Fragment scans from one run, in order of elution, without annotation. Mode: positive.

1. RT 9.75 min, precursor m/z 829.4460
peaks = [(147.0983, 6), (161.1038, 5), (163.0638, 6), (169.0932, 6), (171.1329, 5), (172.0677, 6), (184.0696, 50), (185.0714, 7), (233.1080, 10), (262.2509, 7), (263.1923, 6), (309.2779, 7), (315.0912, 6), (417.0508, 6), (463.1701, 6), (477.3401, 6), (479.2268, 6), (755.3770, 11), (773.3742, 8), (774.3745, 6), (776.5369, 7), (801.5381, 7), (825.5876, 6), (826.4162, 7), (826.5778, 5), (827.4972, 8), (827.6125, 15), (829.4453, 100)]

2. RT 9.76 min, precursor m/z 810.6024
peaks = [(117.0875, 30), (157.1194, 31), (175.1289, 70), (184.0694, 42), (186.1218, 13), (233.1745, 51), (262.1909, 13), (273.1833, 13), (283.2673, 10), (291.2147, 38), (328.7409, 12), (343.1044, 20), (349.2542, 17), (389.2437, 10), (407.3028, 13), (447.2913, 12), (455.2220, 10), (558.4168, 15), (563.3765, 13), (585.3669, 25), (621.4170, 19), (750.5147, 12), (751.5209, 10), (806.5844, 12), (807.5919, 10), (808.5807, 100), (808.6835, 16), (810.6010, 91)]

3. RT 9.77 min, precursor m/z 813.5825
peaks = [(115.0711, 34), (117.0863, 48), (157.1162, 44), (175.1311, 52), (184.0698, 84), (186.1220, 50), (215.1440, 20), (233.1725, 79), (234.1689, 19), (244.1655, 35), (291.2116, 35), (302.2098, 25), (331.2221, 22), (349.2540, 20), (389.2487, 31), (399.1619, 23), (407.2961, 21), (447.2969, 31), (505.3325, 27), (585.3547, 18), (586.3625, 18), (621.4183, 24), (679.4581, 37), (809.5888, 23), (810.5986, 100), (811.5503, 37), (811.6038, 79), (813.5833, 49)]

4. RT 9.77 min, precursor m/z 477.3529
peaks = [(93.0648, 7), (97.0593, 8), (109.1024, 12), (121.1033, 10), (123.0793, 6), (137.1044, 8), (149.1273, 7), (153.0864, 6), (161.1271, 9), (164.9203, 7), (185.1291, 6), (193.0353, 6), (201.1629, 8), (202.1644, 8), (203.1804, 9), (215.1834, 8), (235.0322, 6), (236.0486, 6), (251.0191, 7), (258.1441, 8), (275.2338, 6), (285.1767, 7), (291.1313, 8), (337.0992, 6), (355.2128, 6), (363.1679, 7), (371.2371, 6), (477.3535, 100)]

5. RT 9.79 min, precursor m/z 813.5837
peaks = [(117.0880, 53), (157.1171, 24), (159.1349, 20), (175.1300, 100), (184.0714, 63), (186.1208, 62), (215.1402, 29), (233.1735, 73), (244.1638, 28), (273.1844, 38), (291.2131, 48), (299.7278, 20), (302.2050, 51), (389.2497, 34), (407.2969, 40), (425.3157, 20), (447.2916, 43), (465.3399, 25), (505.3300, 21), (563.3786, 22), (621.4213, 33), (679.4600, 18), (737.4993, 23), (810.6025, 65), (811.0995, 25), (811.5438, 20), (811.5996, 36), (813.5807, 55)]

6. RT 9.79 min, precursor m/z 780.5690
peaks = [(115.0727, 31), (117.0860, 71), (157.1179, 30), (173.1145, 18), (174.1144, 20), (175.1288, 33), (184.0714, 100), (185.1152, 18), (215.1528, 16), (233.1731, 100), (251.1861, 22), (289.1924, 19), (299.7298, 18), (367.2768, 17), (407.2903, 20), (456.8319, 17), (466.3439, 17), (483.3753, 16), (498.8616, 17), (501.3020, 19), (505.3285, 20), (563.3743, 19), (723.4844, 33), (777.4306, 28), (777.5491, 31), (778.5417, 44), (778.6174, 21), (780.5577, 72)]

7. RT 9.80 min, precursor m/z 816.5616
peaks = [(117.0848, 20), (157.1183, 14), (159.1326, 17), (175.1279, 31), (184.0710, 46), (186.1179, 38), (206.1376, 14), (215.1430, 18), (233.1691, 32), (244.1643, 24), (273.1837, 24), (291.2145, 19), (302.2027, 19), (331.2272, 14), (389.2521, 30), (447.2908, 35), (505.3404, 19), (563.3801, 22), (621.4155, 24), (679.4631, 28), (737.5048, 16), (813.0813, 43), (813.5876, 23), (813.6848, 22), (814.0845, 20), (814.5601, 16), (814.6471, 34), (816.5612, 100)]

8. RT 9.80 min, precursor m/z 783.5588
peaks = [(115.0708, 11), (117.0859, 7), (159.1340, 4), (175.1282, 7), (184.0706, 100), (185.1198, 5), (197.1126, 4), (214.1370, 7), (233.1714, 8), (234.1785, 5), (244.1720, 5), (291.2150, 6), (309.2740, 6), (389.2531, 6), (409.2578, 4), (445.2789, 5), (447.2921, 7), (483.3789, 7), (600.5174, 6), (679.4610, 6), (723.4881, 6), (737.5026, 5), (779.4576, 10), (780.4617, 18), (780.5576, 10), (781.4616, 13), (781.5604, 7), (783.5652, 28)]

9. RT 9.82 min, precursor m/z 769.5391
peaks = [(87.0374, 27), (115.0722, 16), (117.0875, 41), (118.0873, 23), (157.1201, 48), (175.1309, 52), (184.0688, 100), (186.1163, 26), (203.1301, 43), (229.1412, 34), (233.1691, 30), (258.1466, 20), (261.1628, 18), (279.1767, 16), (284.2693, 17), (291.2250, 16), (337.2195, 19), (337.2716, 17), (349.2560, 21), (407.3017, 20), (435.2930, 29), (531.3187, 20), (549.2615, 18), (586.4211, 20), (766.5510, 23), (767.0542, 29), (767.5304, 80), (769.5422, 78)]

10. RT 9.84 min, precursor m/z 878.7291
peaks = [(87.0116, 4), (117.0855, 7), (133.0862, 4), (183.2109, 4), (184.0806, 3), (188.1002, 4), (239.2340, 3), (276.1526, 3), (284.2723, 4), (305.9764, 5), (309.2772, 100), (310.2789, 11), (311.2849, 4), (355.2975, 4), (365.1253, 8), (425.0918, 4), (512.3359, 4), (513.4014, 3), (536.5059, 5), (555.4001, 4), (678.5981, 4), (728.4819, 4), (808.5801, 7), (810.5974, 3), (875.6306, 4), (875.6859, 5), (876.6578, 5), (878.7255, 29)]

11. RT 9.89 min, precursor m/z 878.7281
peaks = [(117.0972, 8), (123.0752, 8), (131.0781, 8), (134.0870, 10), (143.1037, 7), (144.1028, 8), (149.0979, 14), (177.1579, 7), (184.0672, 7), (217.0855, 7), (248.0551, 8), (271.2590, 7), (305.9840, 9), (306.7265, 9), (309.2791, 34), (310.3355, 7), (425.4065, 7), (532.3848, 7), (655.3148, 7), (657.3590, 9), (809.5802, 10), (810.5907, 11), (864.5193, 10), (871.0447, 10), (875.6541, 11), (876.5140, 8), (876.6048, 15), (878.7233, 100)]

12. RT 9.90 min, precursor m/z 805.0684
peaks = [(115.0709, 18), (117.0857, 36), (137.1051, 14), (157.1219, 18), (159.1346, 16), (175.1288, 100), (184.0718, 15), (186.1218, 20), (204.1475, 11), (215.1418, 19), (233.1732, 82), (234.1743, 13), (283.2603, 35), (291.2140, 38), (309.2180, 18), (337.1054, 17), (367.2671, 14), (407.3008, 23), (425.3076, 14), (563.3747, 18), (614.4436, 12), (661.4494, 15), (679.4606, 12), (737.4991, 22), (749.5070, 11), (802.5442, 23), (803.4621, 14), (803.5602, 25)]

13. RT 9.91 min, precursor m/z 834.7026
peaks = [(89.0540, 30), (133.0806, 25), (183.2105, 19), (188.0963, 10), (249.1107, 14), (295.1942, 11), (309.2737, 34), (310.2789, 18), (311.2916, 19), (317.1317, 11), (326.2006, 10), (368.9997, 13), (481.1471, 10), (486.4021, 10), (509.2104, 11), (513.3655, 12), (555.2031, 17), (555.3963, 12), (583.2877, 14), (613.3212, 12), (643.4769, 11), (735.3878, 12), (815.5592, 11), (831.5621, 18), (831.6236, 17), (832.5585, 43), (833.0472, 24), (834.7049, 100)]

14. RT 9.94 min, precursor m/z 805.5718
peaks = [(117.0872, 33), (133.0835, 20), (157.1199, 25), (159.1365, 24), (166.1272, 25), (175.1296, 60), (176.1365, 18), (184.0693, 33), (233.1706, 100), (244.1605, 14), (283.2584, 29), (289.1938, 32), (291.2099, 17), (298.7169, 17), (309.2245, 14), (389.2854, 15), (407.2932, 27), (465.3409, 19), (558.4203, 19), (624.5517, 16), (677.4350, 15), (788.5858, 19), (793.5287, 13), (795.5346, 15), (801.6553, 13), (802.5337, 16), (803.5410, 30), (805.5726, 26)]

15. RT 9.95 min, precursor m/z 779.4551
peaks = [(101.0538, 3), (115.0717, 4), (117.0854, 4), (146.9806, 4), (164.9919, 3), (175.1274, 5), (177.1124, 3), (184.0699, 35), (325.2124, 3), (337.1030, 3), (339.2658, 3), (389.2516, 5), (447.2877, 5), (465.3733, 4), (493.8416, 3), (545.3790, 2), (563.3741, 3), (564.3775, 3), (621.4125, 4), (679.4627, 4), (705.3826, 5), (723.3880, 6), (723.4831, 8), (776.4703, 3), (776.5150, 3), (776.5889, 4), (777.4827, 4), (779.4507, 100)]

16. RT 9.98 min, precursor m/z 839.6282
peaks = [(115.0709, 8), (117.0842, 7), (159.1351, 18), (173.1153, 6), (175.1281, 25), (177.1063, 8), (184.0661, 15), (195.1517, 12), (215.1401, 9), (233.1729, 35), (244.1619, 15), (273.1883, 8), (283.1703, 7), (291.2154, 16), (302.2056, 7), (311.2932, 12), (465.3537, 11), (483.3552, 8), (505.3331, 7), (541.3871, 9), (614.4310, 7), (621.4208, 7), (831.6257, 7), (836.6575, 12), (837.4562, 100), (837.5694, 15), (837.6316, 14), (838.0234, 9)]

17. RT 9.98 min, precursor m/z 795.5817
peaks = [(115.0710, 20), (117.0846, 21), (157.1204, 17), (175.1285, 56), (177.1145, 18), (184.0706, 31), (197.1096, 14), (200.1190, 11), (203.1230, 15), (233.1704, 23), (291.2153, 46), (309.2207, 12), (311.2930, 21), (312.2934, 12), (337.1052, 13), (337.2138, 12), (395.2610, 12), (398.2673, 14), (435.2935, 11), (511.3736, 12), (780.6352, 14), (791.6752, 20), (792.5093, 11), (792.5377, 12), (792.5992, 12), (793.4782, 100), (793.5325, 48), (793.9749, 67)]

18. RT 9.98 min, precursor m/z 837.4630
peaks = [(115.0703, 20), (117.0860, 15), (133.0812, 7), (157.1186, 13), (166.1195, 6), (175.1292, 17), (177.1098, 7), (184.0706, 10), (227.1218, 7), (233.1743, 12), (245.1324, 6), (267.1560, 6), (291.2152, 7), (309.2760, 64), (310.2814, 26), (311.2810, 6), (367.2672, 13), (396.2425, 6), (500.3858, 7), (533.3876, 10), (707.3813, 6), (834.6938, 15), (835.0273, 6), (835.4567, 8), (835.5837, 8), (835.6628, 8), (835.6942, 9), (837.4583, 100)]

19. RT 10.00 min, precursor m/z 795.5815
peaks = [(115.0715, 14), (117.0883, 16), (133.0834, 13), (175.1305, 40), (184.0700, 32), (200.1171, 19), (203.1239, 31), (215.1626, 13), (229.1382, 26), (233.1684, 45), (258.1604, 14), (262.2003, 13), (311.2890, 14), (317.1965, 14), (337.2237, 14), (342.7409, 13), (395.2640, 22), (417.2393, 20), (477.3448, 12), (483.3412, 18), (581.4158, 14), (791.6868, 17), (792.5143, 19), (792.5663, 13), (792.6808, 16), (793.4797, 100), (793.6033, 29), (793.9866, 43)]

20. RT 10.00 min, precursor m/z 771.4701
peaks = [(89.0513, 7), (115.0730, 10), (133.0841, 9), (165.0839, 11), (177.1089, 7), (184.0686, 100), (245.2382, 7), (291.2111, 7), (337.1090, 7), (337.2435, 6), (337.2739, 10), (370.7013, 6), (397.3764, 8), (425.3052, 9), (441.1338, 8), (460.2809, 8), (479.2565, 9), (513.3384, 8), (581.3215, 14), (617.4594, 8), (709.5035, 6), (710.5243, 8), (768.5638, 13), (768.9948, 14), (769.4891, 11), (769.5530, 21), (769.6189, 57), (771.4727, 82)]

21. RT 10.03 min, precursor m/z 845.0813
peaks = [(117.0864, 16), (175.1275, 27), (186.1189, 32), (215.1410, 26), (233.1712, 26), (244.1633, 25), (273.1851, 25), (291.2104, 11), (302.2056, 11), (331.2255, 18), (389.2529, 21), (447.2904, 17), (505.3395, 30), (506.3368, 12), (563.3749, 18), (621.4128, 29), (679.4545, 23), (680.4548, 11), (682.6326, 23), (683.6376, 14), (737.5065, 15), (738.4965, 11), (795.5393, 19), (841.5876, 16), (842.1061, 38), (842.6019, 64), (843.1055, 29), (845.0854, 100)]

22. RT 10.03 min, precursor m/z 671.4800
peaks = [(109.0999, 9), (111.1200, 8), (131.0627, 8), (133.0837, 11), (146.0633, 9), (163.1099, 10), (176.1111, 9), (189.1556, 8), (209.1513, 8), (249.1122, 8), (263.0879, 10), (291.2280, 10), (311.2530, 25), (323.1024, 9), (335.2232, 9), (337.1025, 21), (337.2738, 9), (357.2030, 8), (361.2289, 12), (365.1263, 12), (366.1378, 9), (391.2411, 25), (392.2443, 16), (405.3494, 8), (595.3390, 8), (669.4667, 9), (669.5224, 25), (671.4866, 100)]

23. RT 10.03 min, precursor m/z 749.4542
peaks = [(165.0882, 12), (184.0691, 45), (185.0719, 11), (185.1502, 10), (187.0920, 11), (210.1200, 10), (249.1214, 12), (291.2303, 11), (309.2786, 40), (310.2805, 12), (312.2993, 14), (315.2895, 11), (337.0970, 46), (337.2328, 15), (355.2621, 10), (492.9963, 12), (555.4061, 18), (608.5563, 18), (609.4882, 16), (726.8262, 11), (746.4941, 12), (746.6031, 21), (746.6453, 14), (746.9766, 21), (747.5090, 18), (747.5496, 24), (747.6673, 11), (749.4523, 100)]

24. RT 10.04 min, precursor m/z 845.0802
peaks = [(117.0868, 18), (157.1192, 21), (159.1325, 8), (175.1286, 28), (186.1201, 31), (215.1405, 26), (233.1715, 27), (244.1613, 19), (273.1842, 19), (291.2131, 8), (302.2016, 14), (302.7061, 8), (331.2220, 14), (389.2477, 21), (447.2889, 24), (505.3329, 21), (563.3723, 16), (564.3826, 9), (619.4112, 7), (621.4165, 16), (679.4604, 13), (682.6329, 12), (737.5007, 15), (795.5434, 13), (842.0995, 27), (842.6016, 46), (843.1008, 24), (845.0805, 100)]

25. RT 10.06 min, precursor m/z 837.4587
peaks = [(99.0750, 6), (115.0714, 16), (117.0865, 32), (157.1171, 11), (159.1309, 5), (166.1209, 5), (175.1284, 32), (233.1716, 23), (251.1833, 5), (291.2150, 14), (309.2762, 29), (310.2803, 9), (349.2553, 9), (367.2665, 10), (389.2512, 6), (407.2987, 7), (425.3071, 7), (447.2917, 9), (465.3467, 5), (483.3523, 5), (505.3417, 8), (541.3900, 6), (563.3757, 9), (674.5021, 5), (679.4612, 6), (737.5032, 6), (835.4865, 13), (837.4597, 100)]

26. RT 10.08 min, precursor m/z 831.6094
peaks = [(117.0859, 26), (157.1186, 16), (175.1310, 26), (233.1694, 43), (291.2186, 10), (302.2071, 8), (309.2203, 7), (309.2755, 35), (349.2563, 11), (407.2937, 9), (425.0654, 9), (447.2916, 10), (465.3469, 13), (537.2016, 7), (537.2638, 16), (538.2688, 7), (553.2231, 9), (563.2858, 7), (609.2835, 10), (611.3348, 14), (637.3558, 7), (639.3355, 100), (640.3365, 37), (641.3435, 7), (713.4095, 11), (739.4132, 8), (827.6291, 9), (829.6335, 14)]

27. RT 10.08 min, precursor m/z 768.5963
peaks = [(82.0609, 13), (117.0902, 13), (119.0812, 13), (121.0522, 12), (133.0868, 22), (134.0901, 13), (165.0916, 12), (184.0714, 50), (243.2107, 20), (259.1989, 13), (260.2361, 24), (261.2389, 17), (283.2599, 100), (284.2643, 62), (325.1948, 16), (328.3138, 18), (329.2462, 18), (337.1048, 49), (337.2705, 13), (338.1104, 14), (441.2928, 13), (588.5404, 13), (750.5919, 15), (765.4625, 30), (765.5134, 22), (765.6018, 23), (765.9493, 24), (766.5240, 22)]

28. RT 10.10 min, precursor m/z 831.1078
peaks = [(99.0752, 6), (117.0868, 15), (157.1192, 16), (175.1289, 32), (233.1725, 26), (291.2126, 11), (309.2247, 9), (309.2762, 17), (349.2555, 11), (425.3088, 9), (447.2953, 7), (505.3352, 8), (537.2653, 35), (538.2610, 7), (553.2231, 6), (611.3384, 16), (612.3338, 11), (616.4567, 6), (621.4152, 6), (639.3369, 100), (640.3469, 37), (641.3450, 12), (713.4040, 20), (714.4101, 8), (739.4105, 9), (827.6181, 7), (827.6508, 8), (828.6752, 8)]

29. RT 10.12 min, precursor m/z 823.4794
peaks = [(117.0866, 1), (157.1185, 1), (184.0698, 3), (199.1674, 1), (233.1732, 1), (309.0238, 1), (323.2520, 1), (325.2714, 1), (355.0290, 5), (356.0287, 3), (357.0335, 2), (411.0890, 1), (412.0949, 1), (413.0956, 1), (429.0999, 1), (467.1465, 1), (468.1595, 1), (486.1735, 1), (524.2531, 1), (542.2248, 1), (693.3603, 1), (694.3599, 1), (737.5211, 1), (749.3907, 1), (767.4166, 2), (768.4231, 1), (821.4638, 8), (823.4778, 100)]

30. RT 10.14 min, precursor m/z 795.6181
peaks = [(117.0841, 13), (135.1148, 9), (137.1086, 8), (157.0985, 6), (159.1329, 8), (175.1277, 16), (177.1163, 7), (184.0720, 23), (214.1327, 7), (225.1079, 7), (240.1594, 6), (254.2090, 6), (309.2766, 18), (311.2911, 13), (329.2403, 9), (337.0993, 12), (600.5701, 7), (611.4800, 7), (613.4644, 7), (649.3981, 7), (735.5372, 6), (737.4922, 11), (738.5166, 16), (760.6232, 6), (793.4612, 8), (793.5474, 14), (793.8497, 7), (795.6263, 100)]

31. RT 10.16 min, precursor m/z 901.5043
peaks = [(99.0754, 2), (189.1332, 2), (200.1676, 3), (301.2430, 3), (324.2581, 2), (337.1085, 6), (378.0026, 2), (419.0542, 2), (446.2258, 4), (460.2755, 2), (461.3367, 2), (467.8407, 3), (496.1551, 2), (501.1698, 2), (508.1357, 3), (560.3022, 2), (561.2698, 4), (563.1845, 2), (564.1829, 3), (664.3198, 2), (764.5284, 2), (835.6473, 3), (844.3882, 2), (897.7155, 3), (898.7211, 4), (899.6003, 4), (899.6807, 6), (901.5020, 100)]

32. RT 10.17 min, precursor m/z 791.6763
peaks = [(86.0922, 4), (124.9944, 3), (133.0850, 8), (147.1160, 3), (157.0813, 3), (161.1425, 2), (181.1393, 2), (184.0704, 100), (185.0717, 13), (186.0802, 2), (261.2373, 3), (291.2242, 6), (309.2756, 66), (310.2811, 9), (311.2855, 3), (312.2969, 2), (337.1021, 3), (337.2651, 4), (338.2795, 5), (370.1968, 2), (457.2362, 3), (465.3199, 2), (605.5419, 3), (606.5509, 2), (728.9608, 3), (788.6106, 10), (789.6165, 12), (791.6692, 3)]

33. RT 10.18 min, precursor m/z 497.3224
peaks = [(97.0616, 8), (107.0782, 13), (109.1001, 12), (119.0812, 9), (125.0904, 10), (125.1351, 10), (133.1005, 9), (139.1046, 7), (147.0237, 8), (151.1121, 10), (173.1143, 7), (174.1174, 7), (175.0974, 10), (177.1207, 14), (184.0654, 7), (184.8857, 9), (196.0985, 7), (215.1023, 11), (242.1893, 6), (247.2381, 10), (261.1064, 19), (331.0927, 6), (337.3711, 6), (396.3080, 7), (451.3124, 6), (495.3418, 6), (495.4081, 17), (497.3269, 100)]

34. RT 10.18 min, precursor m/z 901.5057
peaks = [(117.0872, 3), (189.1687, 2), (199.1280, 2), (233.0826, 3), (257.1294, 3), (319.2284, 4), (337.0967, 6), (365.1373, 3), (421.0736, 4), (433.0469, 3), (487.2119, 2), (517.2372, 2), (533.4346, 4), (558.4208, 3), (614.4076, 3), (619.2612, 3), (620.2687, 3), (637.3365, 2), (671.5048, 3), (707.4130, 3), (845.4323, 3), (898.0669, 3), (898.5615, 3), (898.6967, 2), (899.0206, 3), (899.5888, 3), (899.6810, 6), (901.5051, 100)]

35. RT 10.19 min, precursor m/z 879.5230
peaks = [(117.0857, 14), (159.1362, 14), (177.1098, 10), (271.2583, 11), (309.2760, 100), (310.2801, 19), (337.0999, 14), (353.3102, 17), (376.9958, 16), (394.9901, 13), (434.0570, 11), (451.0634, 18), (461.1219, 10), (489.1149, 14), (507.1266, 12), (563.1835, 12), (601.2354, 9), (810.5876, 14), (844.5742, 21), (845.0930, 22), (845.5909, 24), (846.0925, 14), (876.0262, 13), (876.5012, 9), (876.6016, 12), (877.0720, 14), (877.5562, 17), (877.6669, 10)]

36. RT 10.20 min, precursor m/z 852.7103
peaks = [(87.0416, 10), (101.0901, 9), (117.0877, 14), (133.0849, 17), (157.1148, 13), (165.0858, 10), (184.0689, 25), (209.1506, 12), (219.1756, 9), (221.1315, 12), (227.1669, 12), (255.2325, 15), (277.2061, 11), (281.2600, 8), (283.2643, 100), (284.2611, 45), (311.2893, 13), (327.2819, 10), (372.2401, 9), (597.4456, 8), (782.5750, 11), (844.5917, 8), (848.5802, 10), (849.5031, 9), (849.5380, 10), (849.6690, 14), (850.5068, 21), (852.7190, 41)]

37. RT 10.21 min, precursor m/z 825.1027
peaks = [(115.0681, 15), (117.0888, 40), (133.0806, 15), (157.1191, 27), (175.1269, 24), (184.0684, 11), (185.0757, 11), (192.1574, 12), (203.1247, 19), (204.1469, 12), (215.1410, 11), (215.1631, 15), (233.1725, 37), (258.1614, 11), (279.1764, 14), (291.2193, 10), (331.2429, 11), (349.2602, 19), (493.3493, 12), (509.4021, 21), (569.3934, 13), (591.3636, 11), (763.5483, 13), (822.5738, 24), (822.6355, 23), (823.0463, 11), (823.4785, 100), (823.5829, 39)]

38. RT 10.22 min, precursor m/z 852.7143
peaks = [(111.0760, 9), (117.0881, 7), (118.0856, 7), (157.1145, 9), (178.1149, 5), (184.0690, 18), (199.1750, 6), (233.1725, 6), (264.1686, 8), (271.2585, 8), (283.1782, 6), (283.2606, 100), (284.2661, 14), (285.2658, 5), (309.2778, 8), (311.2906, 8), (316.2413, 7), (333.2138, 6), (349.2533, 7), (392.2842, 5), (425.3250, 5), (457.3365, 5), (701.4075, 5), (726.5135, 6), (849.4934, 8), (849.6266, 8), (850.5153, 8), (852.7067, 22)]

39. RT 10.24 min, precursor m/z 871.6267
peaks = [(101.0899, 42), (117.0849, 92), (157.1159, 49), (175.1287, 47), (186.1211, 47), (233.1737, 82), (244.1631, 100), (250.2021, 46), (273.1812, 63), (291.2163, 78), (328.7413, 36), (407.2917, 53), (425.3131, 37), (447.2960, 62), (621.4189, 95), (675.5123, 46), (679.4620, 54), (680.4661, 36), (708.6627, 40), (795.5668, 67), (796.5361, 37), (868.5511, 37), (868.6370, 84), (868.7170, 52), (869.1521, 42), (869.5742, 41), (869.6385, 60), (869.6970, 66)]

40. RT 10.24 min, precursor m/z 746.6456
peaks = [(107.0804, 5), (161.1296, 5), (184.0699, 34), (185.0720, 5), (191.1020, 5), (196.0992, 5), (226.9488, 5), (245.2296, 8), (262.2512, 5), (265.1873, 6), (273.2141, 5), (291.1560, 5), (291.2285, 9), (291.2692, 5), (308.2788, 5), (309.2772, 100), (310.2799, 8), (310.3029, 8), (311.2995, 6), (337.2597, 12), (339.0693, 7), (339.2862, 8), (391.1833, 5), (694.5452, 8), (734.8002, 8), (743.5372, 9), (743.5788, 10), (744.8408, 10)]

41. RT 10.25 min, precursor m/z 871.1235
peaks = [(117.0864, 68), (133.0851, 41), (157.1196, 84), (159.1346, 31), (175.1273, 100), (186.1204, 39), (215.1391, 45), (215.1622, 29), (233.1706, 87), (244.1618, 53), (270.7066, 34), (273.1886, 47), (291.2145, 61), (331.2265, 25), (349.2604, 30), (389.2505, 52), (505.3391, 39), (553.4198, 27), (563.3757, 52), (621.4167, 27), (674.5012, 23), (737.4996, 36), (867.6695, 46), (868.5517, 38), (868.6398, 29), (868.7065, 50), (869.1422, 47), (871.1279, 86)]

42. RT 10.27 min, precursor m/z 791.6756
peaks = [(163.0717, 4), (175.1261, 4), (184.0697, 100), (185.0501, 5), (185.0750, 14), (186.0764, 7), (195.1458, 4), (291.2225, 6), (309.2770, 42), (310.2819, 15), (337.1061, 8), (343.2640, 4), (365.1368, 5), (393.2283, 5), (446.2523, 4), (509.3994, 4), (591.4658, 4), (605.5457, 7), (667.4739, 4), (737.4936, 5), (787.4995, 4), (787.5886, 6), (788.5369, 8), (788.6143, 53), (788.9888, 10), (789.4731, 6), (789.6144, 44), (791.6794, 51)]

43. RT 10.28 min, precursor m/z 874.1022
peaks = [(99.0745, 8), (117.0869, 35), (157.1185, 14), (175.1275, 26), (186.1205, 33), (206.1374, 10), (215.1408, 33), (233.1720, 35), (244.1638, 12), (273.1895, 11), (291.2144, 14), (302.2037, 11), (331.2285, 9), (389.2523, 23), (447.2891, 19), (505.3381, 17), (563.3817, 14), (621.4156, 16), (677.4451, 7), (679.4564, 27), (680.4682, 8), (737.5032, 17), (795.5380, 13), (853.5872, 9), (871.1157, 36), (871.6236, 60), (872.1247, 39), (874.1014, 100)]

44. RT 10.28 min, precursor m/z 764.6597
peaks = [(124.9955, 3), (133.0828, 6), (184.0697, 35), (185.0755, 10), (207.1363, 2), (215.1760, 2), (233.1815, 2), (271.2589, 2), (283.2595, 100), (284.2609, 12), (313.2660, 4), (337.1032, 6), (337.2726, 6), (339.2793, 3), (415.3354, 2), (426.2367, 2), (457.2368, 6), (458.2270, 3), (466.5208, 2), (546.2674, 2), (693.5523, 2), (761.5833, 4), (761.7080, 2), (762.0452, 2), (762.5718, 3), (762.6075, 3), (764.6548, 8)]

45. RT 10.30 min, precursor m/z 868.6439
peaks = [(99.0750, 18), (101.0923, 15), (115.0696, 20), (117.0867, 51), (157.1172, 39), (175.1299, 100), (186.1206, 40), (206.1400, 17), (215.1421, 33), (233.1726, 84), (234.1746, 16), (244.1623, 40), (270.7049, 17), (273.1827, 29), (291.2120, 41), (302.2052, 25), (389.2460, 19), (407.3003, 21), (447.2926, 19), (465.3438, 20), (505.3282, 20), (558.4177, 16), (563.3751, 22), (674.5031, 16), (679.4598, 23), (737.4938, 17), (866.6747, 16), (868.6448, 53)]

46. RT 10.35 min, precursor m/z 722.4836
peaks = [(115.0637, 14), (117.0817, 14), (157.1095, 20), (175.1223, 12), (186.1131, 7), (215.1265, 8), (233.1604, 17), (244.1504, 8), (248.8145, 7), (283.2446, 100), (284.2481, 18), (291.1977, 8), (327.4035, 6), (389.2202, 10), (407.2870, 7), (411.3406, 10), (427.2625, 7), (447.2754, 8), (465.3222, 6), (467.2800, 18), (483.3215, 7), (505.3058, 8), (645.4296, 8), (679.4123, 10), (719.4603, 8), (720.4379, 6), (720.5248, 12), (720.5930, 23)]

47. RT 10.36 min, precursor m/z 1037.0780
peaks = [(133.0933, 5), (309.1751, 7), (309.2787, 6), (313.1816, 5), (325.2841, 4), (349.2498, 4), (393.1879, 5), (488.2657, 6), (511.3474, 4), (515.3600, 7), (601.4019, 4), (810.0259, 5), (902.5450, 4), (922.2399, 7), (949.0624, 5), (950.0414, 6), (957.5258, 5), (958.5729, 4), (988.5910, 4), (1032.5798, 6), (1032.7811, 6), (1033.0190, 4), (1033.5916, 5), (1034.1038, 36), (1034.6072, 35), (1034.9803, 5), (1035.1096, 38), (1037.0756, 100)]

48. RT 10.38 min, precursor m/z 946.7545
peaks = [(117.1061, 3), (133.1042, 14), (177.1388, 6), (221.1743, 5), (232.1700, 3), (254.1775, 3), (265.2067, 5), (276.1980, 4), (293.1778, 3), (327.2652, 4), (331.2807, 3), (355.2835, 3), (488.3923, 4), (513.4726, 14), (514.4750, 4), (557.5052, 16), (558.5173, 6), (601.5430, 4), (720.5344, 3), (935.2598, 5), (935.7615, 5), (936.2614, 6), (937.7242, 5), (938.2377, 4), (943.7756, 41), (944.2803, 48), (944.7781, 40), (946.7532, 100)]

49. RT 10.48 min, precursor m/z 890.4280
peaks = [(117.0738, 10), (139.0517, 5), (149.0951, 5), (175.1105, 7), (212.1089, 5), (231.0845, 5), (249.0764, 8), (294.9000, 6), (327.1606, 6), (365.0921, 5), (513.3342, 11), (514.3431, 8), (557.3621, 13), (558.3453, 9), (749.3486, 5), (790.3737, 5), (860.4255, 27), (860.9377, 22), (861.4277, 10), (880.9072, 5), (886.5784, 5), (886.8835, 5), (887.5317, 9), (887.6974, 5), (887.9496, 38), (888.4536, 18), (888.6348, 6), (890.4261, 100)]

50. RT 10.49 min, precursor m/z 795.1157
peaks = [(133.1031, 6), (149.1167, 2), (166.1129, 6), (177.1366, 5), (188.1296, 8), (210.1465, 8), (221.1725, 3), (232.1625, 5), (249.1494, 4), (254.1804, 6), (276.1982, 3), (293.1812, 6), (298.2115, 2), (513.4720, 21), (514.4791, 11), (515.4792, 2), (557.5080, 15), (558.5114, 7), (568.3926, 3), (783.6227, 2), (784.1187, 5), (791.1674, 3), (791.8010, 3), (792.1355, 30), (792.6383, 39), (792.8089, 3), (793.1377, 20), (795.1161, 100)]

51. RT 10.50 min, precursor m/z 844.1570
peaks = [(131.0859, 5), (175.1554, 7), (177.1376, 7), (221.1685, 6), (283.2401, 5), (284.1881, 6), (513.4718, 14), (514.4806, 10), (521.8967, 4), (557.5025, 18), (558.4999, 5), (679.5433, 5), (682.7381, 11), (683.7491, 4), (785.6445, 4), (816.6282, 13), (817.1362, 12), (839.6470, 31), (840.1500, 100), (840.6525, 40), (840.7941, 19), (841.1694, 17), (841.6592, 9), (841.7065, 8), (841.7971, 16), (842.1128, 5), (842.2143, 5), (844.1637, 25)]

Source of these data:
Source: Homo sapiens
Instrument: maXis
Study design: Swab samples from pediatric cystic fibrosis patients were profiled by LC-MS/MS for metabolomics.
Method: maXis LC-MS/MS
Clinical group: pediatric cystic fibrosis
Title: Pediatric CF samples
Repository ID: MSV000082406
